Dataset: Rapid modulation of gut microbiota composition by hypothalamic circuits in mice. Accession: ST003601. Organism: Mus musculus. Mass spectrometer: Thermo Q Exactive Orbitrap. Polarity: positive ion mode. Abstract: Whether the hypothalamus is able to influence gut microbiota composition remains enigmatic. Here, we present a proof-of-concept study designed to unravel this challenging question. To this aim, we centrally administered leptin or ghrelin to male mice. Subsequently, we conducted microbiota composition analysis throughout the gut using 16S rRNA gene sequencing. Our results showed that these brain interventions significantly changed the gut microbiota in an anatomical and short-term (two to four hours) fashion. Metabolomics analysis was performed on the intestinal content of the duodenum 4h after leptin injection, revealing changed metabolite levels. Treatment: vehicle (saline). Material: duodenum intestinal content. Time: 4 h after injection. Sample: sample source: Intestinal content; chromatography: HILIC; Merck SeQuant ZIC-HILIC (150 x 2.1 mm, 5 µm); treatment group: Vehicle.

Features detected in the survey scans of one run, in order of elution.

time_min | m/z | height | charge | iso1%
4.20 | 444.383 | 9.7e5 | 1 | 34
4.20 | 414.336 | 2.1e5 | - | -
4.20 | 104.053 | 1.7e5 | - | -
4.20 | 208.170 | 8.5e4 | - | -
4.20 | 204.150 | 7.0e4 | - | -
4.20 | 240.195 | 6.3e4 | - | -
4.20 | 172.206 | 3.4e4 | - | -
4.26 | 312.191 | 6.3e5 | 1 | 14
4.26 | 158.100 | 2.7e5 | - | -
4.26 | 442.367 | 2.6e5 | 1 | 33
4.26 | 239.139 | 1.9e5 | - | -
4.26 | 375.187 | 1.7e5 | - | -
4.26 | 139.050 | 1.5e5 | - | -
4.26 | 387.187 | 8.7e4 | - | -
4.26 | 496.326 | 6.5e4 | - | -
4.26 | 206.154 | 4.9e4 | - | -
4.26 | 412.305 | 4.5e4 | - | -
4.26 | 326.109 | 4.4e4 | - | -
4.26 | 392.214 | 4.2e4 | - | -
4.26 | 139.123 | 4.1e4 | - | -
4.26 | 359.192 | 3.4e4 | - | -
4.31 | 84.057 | 5.9e5 | - | -
4.31 | 767.399 | 4.2e5 | 1 | 32
4.31 | 430.368 | 4.0e5 | 1 | 26
4.31 | 320.160 | 2.4e5 | - | -
4.31 | 284.294 | 2.3e5 | - | -
4.31 | 226.143 | 1.8e5 | - | -
4.31 | 196.170 | 1.3e5 | - | -
4.31 | 165.139 | 8.7e4 | - | -
4.31 | 261.108 | 8.1e4 | - | -
4.31 | 219.097 | 8.1e4 | - | -
4.31 | 324.289 | 7.8e4 | - | -
4.31 | 440.352 | 6.6e4 | - | -
4.31 | 177.138 | 5.6e4 | - | -
4.31 | 214.123 | 5.6e4 | - | -
4.31 | 601.354 | 5.0e4 | - | -
4.31 | 158.117 | 4.2e4 | - | -
4.31 | 409.314 | 4.0e4 | - | -
4.31 | 343.197 | 3.4e4 | - | -
4.37 | 160.169 | 1.1e6 | - | -
4.37 | 83.058 | 4.2e5 | - | -
4.37 | 781.379 | 4.0e5 | 1 | 40
4.37 | 372.347 | 3.5e5 | 1 | 29
4.37 | 150.128 | 3.4e5 | - | -
4.37 | 269.101 | 3.2e5 | - | -
4.37 | 173.107 | 2.1e5 | - | -
4.37 | 428.352 | 9.4e4 | - | -
4.37 | 195.149 | 6.9e4 | - | -
4.37 | 67.025 | 6.8e4 | - | -
4.42 | 446.399 | 6.7e5 | 1 | 32
4.42 | 182.154 | 6.2e5 | - | -
4.42 | 496.272 | 4.9e5 | 1 | 29
4.42 | 514.283 | 3.7e5 | - | -
4.42 | 83.081 | 1.9e5 | - | -
4.42 | 166.072 | 1.1e5 | - | -
4.42 | 503.315 | 7.8e4 | - | -
4.42 | 132.826 | 5.0e4 | - | -
4.47 | 100.076 | 9.7e5 | - | -
4.47 | 342.300 | 9.0e5 | 1 | 18
4.47 | 160.133 | 7.4e5 | - | -
4.47 | 83.058 | 5.4e5 | - | -
4.47 | 432.383 | 1.8e5 | - | -
4.47 | 92.002 | 1.6e5 | - | -
4.47 | 183.091 | 1.5e5 | - | -
4.47 | 300.289 | 1.4e5 | - | -
4.47 | 121.040 | 9.0e4 | - | -
4.47 | 402.357 | 6.0e4 | - | -
4.47 | 184.097 | 5.3e4 | - | -
4.47 | 347.134 | 5.1e4 | - | -
4.47 | 81.064 | 5.0e4 | - | -
4.47 | 788.542 | 4.0e4 | - | -
4.53 | 534.308 | 6.4e5 | 1 | 24
4.53 | 513.299 | 2.3e5 | - | -
4.53 | 155.107 | 1.8e5 | - | -
4.53 | 373.207 | 1.8e5 | 1 | 31
4.53 | 272.197 | 7.4e4 | - | -
4.53 | 478.262 | 5.2e4 | - | -
4.53 | 97.076 | 4.9e4 | - | -
4.53 | 155.081 | 4.8e4 | - | -
4.53 | 93.045 | 4.8e4 | - | -
4.53 | 68.050 | 3.5e4 | - | -
4.58 | 137.004 | 1.1e6 | - | -
4.58 | 137.089 | 1.0e6 | - | -
4.58 | 154.072 | 7.3e5 | - | -
4.58 | 272.160 | 6.2e5 | 1 | 13
4.58 | 274.081 | 6.0e5 | - | -
4.58 | 104.071 | 5.7e5 | - | -
4.58 | 137.036 | 5.6e5 | - | -
4.58 | 634.327 | 5.5e5 | 1 | 33
4.58 | 110.035 | 5.1e5 | - | -
4.58 | 480.354 | 4.1e5 | - | -
4.58 | 119.035 | 3.0e5 | - | -
4.58 | 632.311 | 2.7e5 | - | -
4.58 | 361.171 | 2.4e5 | - | -
4.58 | 136.038 | 2.0e5 | - | -
4.58 | 404.142 | 1.7e5 | - | -
4.58 | 290.134 | 1.5e5 | - | -
4.58 | 160.062 | 1.5e5 | - | -
4.58 | 67.029 | 1.4e5 | - | -
4.58 | 197.078 | 1.2e5 | - | -
